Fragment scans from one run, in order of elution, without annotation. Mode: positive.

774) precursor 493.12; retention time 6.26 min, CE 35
148.10 100
149.05 17
282.19 16
296.08 70
297.17 62
298.15 19
299.38 18
300.02 29
345.85 35
395.07 19
395.99 22
473.36 29
474.37 20
475.24 25

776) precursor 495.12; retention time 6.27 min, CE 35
285.04 36
300.08 38
319.21 21
347.11 32
362.19 29
378.81 19
390.96 96
391.96 18
395.54 32
396.16 100
397.05 49
457.55 16
476.09 25
476.85 39

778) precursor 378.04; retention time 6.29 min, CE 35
307.97 5
309.12 23
309.94 100
311.00 14

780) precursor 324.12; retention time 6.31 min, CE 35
148.07 32
176.98 100
268.21 33
269.26 7

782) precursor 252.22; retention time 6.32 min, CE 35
93.08 9
174.23 5
175.10 7
207.06 100
208.13 7

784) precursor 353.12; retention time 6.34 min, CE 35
118.08 34
134.08 6
177.03 100

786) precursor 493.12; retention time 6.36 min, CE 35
177.13 65
271.16 44
297.06 28
370.12 36
376.16 44
377.04 39
393.32 42
394.32 33
395.03 100
396.15 40
428.97 30
473.15 40
474.18 73
474.92 83

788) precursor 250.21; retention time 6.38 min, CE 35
100.98 6
115.00 31
117.05 15
173.01 100
174.02 9
174.95 8
230.97 14

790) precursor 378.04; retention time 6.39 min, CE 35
307.93 5
309.16 23
309.91 100
310.93 14

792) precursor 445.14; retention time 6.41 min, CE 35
177.08 100
321.03 6
381.00 4
384.92 14
399.00 7
408.03 4
409.11 8
426.08 17
427.05 19
427.91 5
428.99 5

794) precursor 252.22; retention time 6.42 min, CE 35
92.95 23
175.08 6
207.08 100
208.14 7
235.13 6

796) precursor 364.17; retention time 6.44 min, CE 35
268.22 15
310.07 5
328.13 47
329.08 7
346.18 100
347.21 13

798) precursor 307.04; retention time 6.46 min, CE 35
173.08 13
201.92 25
208.14 9
209.18 14
216.40 10
244.01 66
245.16 27
265.95 32
270.17 10
280.10 62
288.05 64
289.04 100
289.96 19
297.75 9

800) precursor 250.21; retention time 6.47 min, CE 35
101.06 7
115.07 29
117.02 11
172.96 100
174.02 12
174.94 9
231.00 8

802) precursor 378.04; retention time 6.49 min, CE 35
308.10 6
309.27 27
309.99 100
310.98 15

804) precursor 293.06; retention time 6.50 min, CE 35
249.03 100

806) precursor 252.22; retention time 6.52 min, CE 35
93.05 28
207.09 100
208.21 10
243.13 5

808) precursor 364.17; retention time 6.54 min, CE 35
116.12 9
268.18 19
310.12 7
328.15 52
329.15 8
346.09 100
347.10 14

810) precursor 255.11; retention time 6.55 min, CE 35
93.06 70
144.97 9
163.00 100
171.19 5
209.12 5
219.07 4
236.34 4
237.10 19

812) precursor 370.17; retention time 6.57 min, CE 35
116.04 100
288.99 6
322.89 28
324.03 5

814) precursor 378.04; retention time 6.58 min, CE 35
308.02 5
309.23 29
309.96 100
310.98 13
330.85 4

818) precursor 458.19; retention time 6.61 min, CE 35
237.16 11
244.05 12
295.35 13
296.18 12
322.48 13
325.19 100
343.25 17
361.33 10
366.85 19
389.79 13
395.04 12
410.99 20
438.91 23
440.17 28

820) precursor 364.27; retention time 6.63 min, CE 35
116.07 100
117.21 4
185.04 52
203.03 77
249.12 17
268.12 18
272.76 5
281.02 6
281.72 24
310.13 4
328.11 40
329.17 8
346.15 80
347.26 9

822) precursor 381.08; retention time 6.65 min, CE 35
311.88 100
312.97 10
313.94 11

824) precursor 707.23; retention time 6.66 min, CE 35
365.13 100
533.94 9
534.78 5

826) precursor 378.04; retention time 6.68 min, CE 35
307.99 6
309.25 31
309.98 100
310.98 13

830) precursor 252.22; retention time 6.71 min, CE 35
93.04 11
207.03 100
208.15 9

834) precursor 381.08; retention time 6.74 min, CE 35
311.93 100
312.96 15
314.00 9

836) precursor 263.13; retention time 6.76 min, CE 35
185.17 84
186.21 7
245.01 100
246.04 10

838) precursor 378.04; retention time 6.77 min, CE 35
307.95 5
309.10 19
309.97 100
311.06 12

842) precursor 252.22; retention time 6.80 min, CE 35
207.04 100
208.17 10
243.00 6

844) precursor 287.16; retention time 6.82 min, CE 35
190.15 23
205.22 23
206.47 26
226.27 21
240.32 19
251.00 86
265.92 49
267.03 51
268.11 64
268.93 100
269.84 22
277.67 38
279.09 81
280.23 30

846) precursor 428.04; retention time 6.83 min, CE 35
136.11 100
137.16 9
232.17 4
330.11 4
348.04 61
349.05 7
409.16 4

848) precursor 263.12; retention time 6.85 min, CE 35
185.12 81
186.14 9
245.08 100
246.21 8

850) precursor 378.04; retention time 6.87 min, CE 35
307.95 5
309.15 23
309.93 100
310.93 13

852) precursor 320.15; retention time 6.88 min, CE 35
197.17 4
242.11 5
257.11 47
258.10 7
302.12 100
303.11 14

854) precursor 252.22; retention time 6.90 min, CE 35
207.11 100
208.22 12
234.86 16

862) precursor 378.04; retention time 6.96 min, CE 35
308.01 6
309.23 26
309.98 100
310.99 12

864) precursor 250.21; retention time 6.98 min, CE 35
100.91 5
114.95 35
117.14 13
173.01 100
173.97 12
174.93 9
231.04 8

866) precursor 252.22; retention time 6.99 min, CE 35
207.11 100
208.10 14

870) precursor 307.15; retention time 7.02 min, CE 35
289.14 100
290.16 12

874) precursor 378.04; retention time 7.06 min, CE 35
307.93 6
309.20 32
310.00 100
310.98 16

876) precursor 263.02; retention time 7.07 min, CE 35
147.99 5
185.09 16
203.07 8
217.14 8
227.02 25
228.09 15
245.00 100
246.04 14

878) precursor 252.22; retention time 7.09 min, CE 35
207.04 100
208.20 9
242.01 4
243.24 6

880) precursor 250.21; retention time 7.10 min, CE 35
101.11 6
114.92 31
117.02 14
173.02 100
174.07 14
175.04 9
230.95 13

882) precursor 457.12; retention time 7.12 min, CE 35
233.09 100
247.17 20
260.09 9
421.04 15
438.98 18

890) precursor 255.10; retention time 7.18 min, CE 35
123.05 100
124.06 69

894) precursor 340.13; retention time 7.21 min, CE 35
157.20 7
170.98 7
174.87 55
177.05 7
189.02 33
209.12 5
210.03 7
211.08 5
242.88 5
286.89 15
303.98 5
304.70 27
322.02 100
322.98 14

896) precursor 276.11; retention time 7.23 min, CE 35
148.03 13
182.11 6
196.15 6
198.05 9
208.10 21
212.12 7
226.04 7
230.15 100
231.12 13
240.21 11
244.10 7
257.02 8
258.17 20
259.20 11

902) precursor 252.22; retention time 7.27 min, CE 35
207.09 100
208.12 10
233.06 5

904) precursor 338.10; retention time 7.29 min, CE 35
191.05 5
192.02 17
209.06 100
210.20 6
233.07 8
320.06 6

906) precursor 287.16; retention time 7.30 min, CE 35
126.01 10
155.15 8
177.08 7
190.99 65
192.13 100
199.18 7
224.06 6
241.14 6
268.41 22
269.08 52
270.00 11
277.05 7
278.11 20
279.13 8

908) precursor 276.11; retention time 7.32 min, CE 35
150.10 5
176.05 6
180.13 7
182.25 7
196.07 7
198.05 9
208.06 20
212.08 7
226.05 9
230.12 100
231.07 12
240.08 9
244.12 5
258.12 17

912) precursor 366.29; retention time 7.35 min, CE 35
249.05 100
250.09 6
349.11 6

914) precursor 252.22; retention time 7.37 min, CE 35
207.04 100
208.13 9
232.86 4

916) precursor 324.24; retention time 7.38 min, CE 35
118.04 43
207.03 100
208.07 8
268.22 37
269.31 7
279.08 6

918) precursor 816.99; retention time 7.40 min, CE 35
242.08 8
344.08 11
346.13 19
348.05 6
437.91 38
439.07 13
439.98 100
441.01 17
441.98 33
455.42 5
457.55 11
531.94 7
533.88 13

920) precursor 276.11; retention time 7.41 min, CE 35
180.07 8
182.24 6
196.21 7
198.18 8
202.04 5
208.11 18
212.07 6
226.14 8
230.16 100
231.16 12
240.18 9
244.08 5
258.13 15
259.12 4

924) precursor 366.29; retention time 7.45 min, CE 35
249.05 100
250.01 5

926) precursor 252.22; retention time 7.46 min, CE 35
118.19 6
154.26 16
175.13 5
184.10 11
207.11 100
208.14 10

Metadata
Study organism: Lotus japonicus
MS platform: LTQ-FT (Thermo Fisher Scientific)
Sample: tissue: leaf; ecotype: MG-20; organism: Lotus japonicus
Study: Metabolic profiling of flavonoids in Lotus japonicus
